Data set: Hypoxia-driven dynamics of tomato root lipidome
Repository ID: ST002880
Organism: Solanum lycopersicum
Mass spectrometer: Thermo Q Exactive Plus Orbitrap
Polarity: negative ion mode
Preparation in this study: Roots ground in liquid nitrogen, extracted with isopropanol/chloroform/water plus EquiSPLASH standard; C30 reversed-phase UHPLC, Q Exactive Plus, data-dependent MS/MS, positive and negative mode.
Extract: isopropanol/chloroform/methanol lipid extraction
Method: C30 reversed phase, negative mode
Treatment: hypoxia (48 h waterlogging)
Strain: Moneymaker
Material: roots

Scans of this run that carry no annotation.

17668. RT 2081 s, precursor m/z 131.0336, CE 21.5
79.9839|179; 85.0644|325; 87.0437|612; 99.9245|558; 113.9250|1000; 131.0335|330

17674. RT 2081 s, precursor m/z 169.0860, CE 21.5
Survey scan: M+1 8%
71.0486|87; 85.8746|49; 123.0793|60; 125.0957|1000; 169.0859|406

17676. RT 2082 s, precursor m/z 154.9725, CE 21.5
58.9899|100; 60.9856|278; 68.9942|192; 112.9841|1000

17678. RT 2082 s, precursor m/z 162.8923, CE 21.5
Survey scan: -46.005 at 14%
99.9243|26; 101.9225|52; 118.9911|56; 119.0488|47; 162.8925|1000

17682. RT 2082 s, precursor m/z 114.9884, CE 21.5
68.9942|1000; 69.9901|55; 97.8845|57; 97.9297|149; 99.9242|805; 107.1144|64; 114.9883|95

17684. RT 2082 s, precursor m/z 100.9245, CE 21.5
53.0217|27; 57.9825|31; 86.0455|27; 100.9244|1000

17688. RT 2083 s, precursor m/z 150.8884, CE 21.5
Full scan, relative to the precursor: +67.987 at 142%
61.0048|60; 78.9844|61; 93.0329|88; 107.0489|65; 118.8983|1000; 124.9053|74; 150.8887|322

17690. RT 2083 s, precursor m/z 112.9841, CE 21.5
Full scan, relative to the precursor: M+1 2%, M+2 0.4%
68.9942|1000; 112.9841|99

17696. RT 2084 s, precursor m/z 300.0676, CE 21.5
68.9942|53; 86.0601|57; 112.9842|1000; 133.9645|47; 187.9410|159; 211.9388|81; 231.9314|110; 243.9292|90; 255.9290|228; 263.8907|82

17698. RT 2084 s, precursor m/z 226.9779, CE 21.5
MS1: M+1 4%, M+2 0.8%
68.9942|77; 112.9841|1000

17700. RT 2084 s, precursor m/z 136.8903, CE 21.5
51.9823|20; 70.9060|124; 75.0369|19; 93.0330|94; 93.0442|77; 136.8904|1000

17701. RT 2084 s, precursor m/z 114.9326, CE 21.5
68.9942|630; 69.0257|26; 97.9296|77; 99.9243|329; 114.9326|1000

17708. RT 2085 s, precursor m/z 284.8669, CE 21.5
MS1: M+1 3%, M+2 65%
112.9840|140; 158.8892|79; 252.8768|1000

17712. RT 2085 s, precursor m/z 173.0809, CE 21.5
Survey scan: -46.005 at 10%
51.0119|54; 59.0123|107; 64.9824|62; 78.9531|137; 111.0803|572; 112.9840|126; 121.0322|55; 156.8941|63; 173.0811|1000

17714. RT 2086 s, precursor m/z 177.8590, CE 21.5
66.0575|44; 116.8958|42; 116.9197|46; 177.8590|1000

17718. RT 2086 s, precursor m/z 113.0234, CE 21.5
68.9942|1000

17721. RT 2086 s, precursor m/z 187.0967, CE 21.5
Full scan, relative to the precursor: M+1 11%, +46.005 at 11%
70.0825|275; 99.9242|53; 115.9192|58; 125.0956|398; 142.8968|127; 143.8976|247; 158.8921|238; 159.8930|330; 180.8091|31; 187.0967|1000

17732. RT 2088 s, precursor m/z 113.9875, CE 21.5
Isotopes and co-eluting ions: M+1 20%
57.0331|31; 59.0486|53; 68.9942|1000; 69.9975|928; 97.9297|60; 113.9874|202

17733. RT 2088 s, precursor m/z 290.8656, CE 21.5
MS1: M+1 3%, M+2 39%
164.8878|93; 258.8755|1000; 290.8656|35

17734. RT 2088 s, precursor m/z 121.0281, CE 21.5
54.4109|19; 59.5448|22; 61.9866|24; 70.9240|123; 104.6658|24; 121.0281|1000

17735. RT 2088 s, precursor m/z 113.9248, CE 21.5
59.0485|51; 68.9942|1000; 69.9975|804; 97.9295|33; 113.9247|335

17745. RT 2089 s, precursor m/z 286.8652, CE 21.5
112.9840|137; 160.8873|116; 254.8751|1000; 286.8646|63

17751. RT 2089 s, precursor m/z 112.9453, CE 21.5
68.9942|1000

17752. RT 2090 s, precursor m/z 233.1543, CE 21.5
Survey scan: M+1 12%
71.0834|14; 100.9250|15; 112.9840|84; 138.9987|250; 147.1043|15; 157.8845|72; 158.8830|26; 158.8919|74; 159.8928|67; 165.0193|17; 172.8067|16; 188.9145|17; 188.9417|56; 200.9395|258; 201.9400|252; 231.0378|17; 233.1544|1000

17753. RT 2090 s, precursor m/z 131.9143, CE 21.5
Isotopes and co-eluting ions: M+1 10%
60.6910|35; 71.2101|160; 71.2139|76; 74.6946|34; 76.1771|40; 89.2455|35; 99.9242|135; 100.9325|73; 115.9193|1000

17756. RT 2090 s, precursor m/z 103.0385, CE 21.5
57.0330|1000; 59.0485|289; 75.0067|63; 103.0383|179

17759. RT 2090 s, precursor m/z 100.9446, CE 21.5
74.0735|25; 100.9445|1000

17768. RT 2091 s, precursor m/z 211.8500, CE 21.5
118.9228|218; 179.8582|1000; 180.8583|416; 211.8478|145

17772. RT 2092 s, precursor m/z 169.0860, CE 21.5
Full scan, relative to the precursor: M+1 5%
71.0486|79; 83.0491|51; 125.0591|59; 125.0958|1000; 134.8640|54; 169.0861|322

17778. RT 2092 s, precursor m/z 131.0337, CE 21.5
85.0642|268; 87.0435|604; 99.9242|536; 104.9311|242; 113.9249|1000

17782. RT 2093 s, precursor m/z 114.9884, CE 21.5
68.9942|1000; 69.9973|49; 82.9524|57; 97.9296|129; 98.0428|49; 99.9242|774; 102.9831|53; 114.9882|81

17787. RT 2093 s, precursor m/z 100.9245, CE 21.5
99.9243|336; 100.9245|574; 100.9321|1000; 100.9446|682; 101.0229|16

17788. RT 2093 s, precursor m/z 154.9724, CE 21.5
58.9901|98; 60.9856|257; 68.9941|148; 70.9965|53; 71.0007|34; 112.9841|1000

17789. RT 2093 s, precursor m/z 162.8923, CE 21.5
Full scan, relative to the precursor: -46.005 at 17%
71.0770|26; 101.9229|42; 118.9915|39; 119.0489|49; 162.8924|1000

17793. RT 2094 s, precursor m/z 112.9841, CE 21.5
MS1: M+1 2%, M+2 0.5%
68.9942|1000; 112.9842|103

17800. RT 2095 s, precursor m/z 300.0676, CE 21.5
112.9841|1000; 187.9410|108; 211.9395|57; 231.9305|77; 243.9295|71; 255.9282|124; 263.8877|50

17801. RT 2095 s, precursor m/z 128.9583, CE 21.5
62.1077|70; 69.5703|1000; 69.5746|280; 74.8221|81; 80.0054|106; 85.0280|133; 86.3819|76

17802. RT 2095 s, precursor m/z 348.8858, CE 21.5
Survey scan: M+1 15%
69.7303|53; 70.5881|57; 71.2037|77; 71.2108|230; 71.2147|154; 98.5450|54; 110.6150|51; 212.9102|1000; 285.3666|65

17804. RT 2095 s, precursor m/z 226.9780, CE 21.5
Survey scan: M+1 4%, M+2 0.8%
68.9942|68; 112.9841|1000

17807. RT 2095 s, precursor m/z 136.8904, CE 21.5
70.9071|110; 93.0329|83; 93.0442|90; 136.8904|1000

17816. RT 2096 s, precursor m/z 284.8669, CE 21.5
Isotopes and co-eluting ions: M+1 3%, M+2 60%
112.9842|135; 158.8891|92; 252.8768|1000

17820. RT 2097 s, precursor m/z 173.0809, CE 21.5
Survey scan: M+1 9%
78.9531|80; 111.0801|507; 112.9837|132; 113.0336|68; 140.8726|63; 173.0810|1000

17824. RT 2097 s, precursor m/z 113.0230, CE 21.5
68.9942|1000

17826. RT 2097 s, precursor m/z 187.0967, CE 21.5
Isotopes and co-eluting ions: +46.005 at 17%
95.0553|28; 99.9242|39; 115.9195|41; 125.0957|433; 142.8972|160; 143.8977|221; 158.8918|253; 159.8927|318; 187.0967|1000

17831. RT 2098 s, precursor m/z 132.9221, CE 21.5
70.9253|58; 100.9321|63; 115.9193|1000; 116.9194|43; 132.9221|203

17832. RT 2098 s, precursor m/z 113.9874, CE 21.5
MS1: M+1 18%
57.0331|43; 59.0486|48; 68.9942|1000; 69.9975|890; 113.9874|164

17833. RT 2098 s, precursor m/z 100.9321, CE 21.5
51.9529|14; 100.9320|1000

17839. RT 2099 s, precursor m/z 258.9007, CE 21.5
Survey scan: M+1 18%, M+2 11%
164.8877|533; 200.8580|1000

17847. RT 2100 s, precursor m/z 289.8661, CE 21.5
163.8886|97; 257.8761|1000; 257.9037|38; 289.8673|36

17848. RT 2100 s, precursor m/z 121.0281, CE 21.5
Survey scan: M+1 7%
70.3659|215; 78.2546|24; 85.0595|22; 86.5875|25; 94.4420|23; 96.7490|25; 111.1443|23; 121.0281|1000

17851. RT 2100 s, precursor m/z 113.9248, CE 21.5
57.0329|33; 59.0486|54; 68.9942|1000; 69.9975|841; 113.9248|306

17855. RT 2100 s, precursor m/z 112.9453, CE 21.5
68.9942|1000

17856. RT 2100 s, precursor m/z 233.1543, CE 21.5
83.0488|36; 89.9160|17; 112.9841|103; 138.9987|240; 154.0802|16; 157.8834|58; 158.8816|22; 158.8925|58; 159.0651|17; 159.8925|73; 188.9419|50; 200.9391|238; 201.9400|261; 233.1542|1000

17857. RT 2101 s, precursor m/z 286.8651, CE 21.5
112.9838|118; 160.8875|94; 254.8752|1000; 254.9019|56

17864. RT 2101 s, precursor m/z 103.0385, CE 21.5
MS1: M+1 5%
53.0044|82; 57.0331|1000; 59.0486|273; 103.0386|252

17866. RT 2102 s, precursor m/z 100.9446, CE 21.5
99.9243|326; 100.9244|529; 100.9320|1000; 100.9445|685

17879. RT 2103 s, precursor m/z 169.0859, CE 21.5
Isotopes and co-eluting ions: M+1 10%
59.9321|49; 71.0486|109; 115.1337|47; 125.0958|1000; 169.0859|380

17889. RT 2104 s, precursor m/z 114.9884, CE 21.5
59.0121|58; 68.9942|1000; 69.9975|58; 94.0827|56; 97.9298|111; 99.9242|853; 114.9885|94

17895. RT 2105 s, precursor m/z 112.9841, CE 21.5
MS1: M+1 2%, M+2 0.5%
68.9942|1000; 112.9841|104

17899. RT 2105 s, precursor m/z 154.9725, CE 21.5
58.9899|120; 60.9855|230; 68.9942|174; 111.0800|51; 112.9841|1000
